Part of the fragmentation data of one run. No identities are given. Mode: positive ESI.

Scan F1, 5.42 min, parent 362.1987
strong (>30%): 279.0477 345.1647
medium (5-30%): 157.0365 205.9442 344.2417
weak (<5%): 159.1410 170.1164 209.0721 223.1976

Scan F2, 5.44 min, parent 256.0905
strong (>30%): 225.1068 238.1330 239.1644
medium (5-30%): 111.1522 159.1701 207.0397 211.1180 221.0797 224.1516 228.2355

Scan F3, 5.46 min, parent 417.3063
strong (>30%): 354.2281 359.1344 372.2414 385.3448 399.2154 400.1360
medium (5-30%): 327.6827 332.0953 371.0315 372.8972

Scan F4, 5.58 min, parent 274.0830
strong (>30%): 256.9734
medium (5-30%): 192.1148 237.1140
weak (<5%): 133.0229 166.0872 200.1360 218.0970 227.1252 228.1003 255.1876

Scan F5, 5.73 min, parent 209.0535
strong (>30%): 180.9860
medium (5-30%): 126.9477 165.0831 179.9872 191.0012
weak (<5%): 141.1849 143.0795 167.0150

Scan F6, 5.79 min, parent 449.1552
strong (>30%): 206.0717 221.1100 234.0871 319.1477 337.0228 393.0856 449.1616
medium (5-30%): 137.0450 233.0846 260.9891

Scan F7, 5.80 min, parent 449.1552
strong (>30%): 393.0811 431.1571
medium (5-30%): 249.0638 386.1679 389.2158 391.0961 413.0774 417.3690 432.1416
weak (<5%): 295.1726

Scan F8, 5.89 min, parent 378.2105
strong (>30%): 295.1323 360.2276 361.1969
medium (5-30%): 171.1330 173.1122 208.0477 249.0887 251.0955 293.1417 294.1245

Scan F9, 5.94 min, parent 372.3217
strong (>30%): 259.1708 260.1519 296.2603 309.1351 327.0956 354.3336 355.3729 356.0754
medium (5-30%): 242.1674 295.2128

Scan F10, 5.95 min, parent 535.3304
strong (>30%): 207.0566 224.0827 535.3382
medium (5-30%): 125.0150 179.0623 209.0537 213.1375 224.1245 226.0793 334.2355

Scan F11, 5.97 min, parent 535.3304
strong (>30%): 224.0260 294.2212 312.2098
medium (5-30%): 206.9846 226.0812 292.1920 310.1572 517.2715 518.1773 519.1395

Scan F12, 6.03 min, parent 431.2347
strong (>30%): 320.8618 431.2403
medium (5-30%): 318.8880
weak (<5%): 208.9481 210.9024 221.1326 342.7166 395.2106 413.2043 414.3674

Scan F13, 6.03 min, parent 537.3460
strong (>30%): 149.0446 224.0830 226.0800 281.0508 282.0512 299.0610 300.0618 416.0350
medium (5-30%): 150.0433 345.9756

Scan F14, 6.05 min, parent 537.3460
strong (>30%): 224.0458 226.0287 296.2109 520.1907
medium (5-30%): 207.0053 294.1573 312.1537 314.1989 504.1724 519.5649

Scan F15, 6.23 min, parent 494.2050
strong (>30%): 393.0856
medium (5-30%): 224.9897 337.0234 449.1483
weak (<5%): 98.9756 188.8110 194.8663 273.1408 374.2475 391.1433

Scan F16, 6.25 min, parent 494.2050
strong (>30%): 449.1275
medium (5-30%): 238.0941 431.3130 447.9232 475.5669 476.3843 477.4276
weak (<5%): 323.3331 358.2945 459.3160

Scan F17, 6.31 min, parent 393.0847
strong (>30%): 336.9852
medium (5-30%): 374.1802 375.1805
weak (<5%): 376.1675

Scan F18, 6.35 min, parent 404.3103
strong (>30%): 233.0835 321.1351 386.1981 387.1814
medium (5-30%): 166.9569 220.0877 221.1102 234.0870 247.0990 345.9946

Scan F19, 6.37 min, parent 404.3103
strong (>30%): 359.2500 386.2144
medium (5-30%): 172.0564 212.0584 228.1180 247.1452 276.1816 294.2247 341.2521 387.3014

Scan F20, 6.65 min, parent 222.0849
strong (>30%): 94.0284 190.0641
medium (5-30%): 127.0561

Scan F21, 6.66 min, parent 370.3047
strong (>30%): 334.2343
medium (5-30%): 328.0808
weak (<5%): 144.0259 207.9198 217.2394 252.8102 253.8019 267.1406 327.0793 335.9420

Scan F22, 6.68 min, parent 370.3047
strong (>30%): 334.2095 352.1589
medium (5-30%): 266.1836 294.3376 307.2153 312.2915 325.2014 328.2570 335.2191 353.2417

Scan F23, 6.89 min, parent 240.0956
strong (>30%): 209.0094 222.0337
medium (5-30%): 181.1026 221.0844 223.1067
weak (<5%): 153.9880 208.2156

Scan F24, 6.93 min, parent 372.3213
strong (>30%): 334.2349
medium (5-30%): 111.0437 112.0471 129.0545 272.0857 286.0064 288.8319 333.0306 355.1293 356.0752

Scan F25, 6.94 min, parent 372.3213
strong (>30%): 260.1897 309.2525 327.1173 334.2515 354.2437 355.1139 356.1303
medium (5-30%): 259.2036 296.2931 314.2748

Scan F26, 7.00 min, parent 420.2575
strong (>30%): 215.1273 249.0972 267.2062
medium (5-30%): 143.0697 149.0235 220.0881 222.0858 235.0797 263.1105 402.2096

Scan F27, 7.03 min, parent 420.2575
strong (>30%): 215.1005 375.2004
medium (5-30%): 343.0994 357.1260 402.3558 403.3065
weak (<5%): 127.0845 249.1420 267.1778 276.2633

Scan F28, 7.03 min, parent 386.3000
strong (>30%): 369.1720
medium (5-30%): 97.0649 98.0669 241.1957 246.0919 259.2050 276.2318 277.2162 350.2298 368.3405

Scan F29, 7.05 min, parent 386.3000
strong (>30%): 276.1879 294.2231 323.2413 341.1518 368.3044 369.1699
medium (5-30%): 259.2530 339.3237 350.0390 354.3268

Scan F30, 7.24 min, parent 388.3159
strong (>30%): 278.2295 296.1292 343.1031 370.2440
medium (5-30%): 163.1031 184.2304 247.1155 325.2570 352.2567 371.2786

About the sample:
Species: Mus musculus
Mass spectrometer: LTQ Orbitrap Velos
Preparation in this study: MPLEx chloroform/methanol extraction of homogenized cortex, lipid phase analysed by reversed-phase LC-MS/MS (C18 HSS T3 150 mm column), positive mode, LTQ Orbitrap Velos.
Run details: method: LC-MS/MS lipidomics, positive mode, C18 150 mm; time: 4 days; material: brain cortex; treatment: mock (PBS); extract: MPLEx chloroform/methanol, lipid phase; strain: C57BL/6J
Project: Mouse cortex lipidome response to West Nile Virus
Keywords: omics, lipidomics, WNV
MassIVE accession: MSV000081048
